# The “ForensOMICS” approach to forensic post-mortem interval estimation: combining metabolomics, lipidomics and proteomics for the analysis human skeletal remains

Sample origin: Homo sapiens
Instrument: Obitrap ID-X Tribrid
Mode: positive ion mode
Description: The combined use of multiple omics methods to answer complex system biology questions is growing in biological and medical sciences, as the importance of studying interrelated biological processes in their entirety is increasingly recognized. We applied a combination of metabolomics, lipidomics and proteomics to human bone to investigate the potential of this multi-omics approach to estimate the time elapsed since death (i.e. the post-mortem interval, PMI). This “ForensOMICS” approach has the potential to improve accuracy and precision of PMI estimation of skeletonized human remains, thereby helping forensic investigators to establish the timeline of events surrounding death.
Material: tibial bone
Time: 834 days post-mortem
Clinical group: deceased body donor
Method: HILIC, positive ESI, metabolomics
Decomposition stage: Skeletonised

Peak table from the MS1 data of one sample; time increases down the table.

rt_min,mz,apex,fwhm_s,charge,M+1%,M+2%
7.62,311.170,5.3e4,5,-,-,-
7.63,173.460,1.3e5,2,-,-,-
7.63,143.958,1.2e5,23,-,-,-
7.63,145.133,1.2e5,5,-,-,-
7.65,244.140,8.4e4,13,-,-,-
7.66,155.092,2.9e5,4,-,-,-
7.68,284.171,1.1e5,3,-,-,-
7.68,270.192,7.1e4,5,-,-,-
7.68,242.160,6.1e4,5,-,-,-
7.68,514.322,5.4e4,5,-,-,-
7.69,129.102,1.1e5,5,-,-,-
7.69,296.123,1.1e5,5,-,-,-
7.69,295.139,7.4e4,5,-,-,-
7.69,372.207,6.6e4,5,-,-,-
7.70,406.169,3.5e5,5,1,17,-
7.70,256.176,3.5e5,4,1,10,-
7.70,429.245,3.0e5,5,1,19,-
7.70,367.161,1.9e5,5,1,25,-
7.70,442.240,1.1e5,4,-,-,-
7.70,173.460,1.0e5,4,-,-,-
7.71,126.054,2.3e5,8,-,-,-
7.71,329.229,1.0e5,5,-,-,-
7.72,550.249,2.6e5,4,1,20,-
7.72,315.213,1.4e5,4,-,-,-
7.72,244.176,8.8e4,4,-,-,-
7.72,593.086,5.1e4,5,-,-,-
7.72,638.324,4.9e4,5,-,-,-
7.73,173.462,6.0e4,11,-,-,-
7.75,382.245,6.6e4,5,-,-,-
7.76,328.161,7.6e4,9,-,-,-
7.77,297.191,2.9e5,4,1,16,-
7.78,540.276,6.3e4,8,-,-,-
7.79,285.191,7.4e4,5,-,-,-
7.80,177.102,5.5e4,4,-,-,-
7.83,131.117,1.5e5,5,-,-,-
7.83,430.265,5.7e4,6,-,-,-
7.85,383.192,1.1e5,6,-,-,-
7.85,288.191,7.9e4,4,-,-,-
7.86,143.117,8.8e4,5,-,-,-
7.86,345.187,8.1e4,6,-,-,-
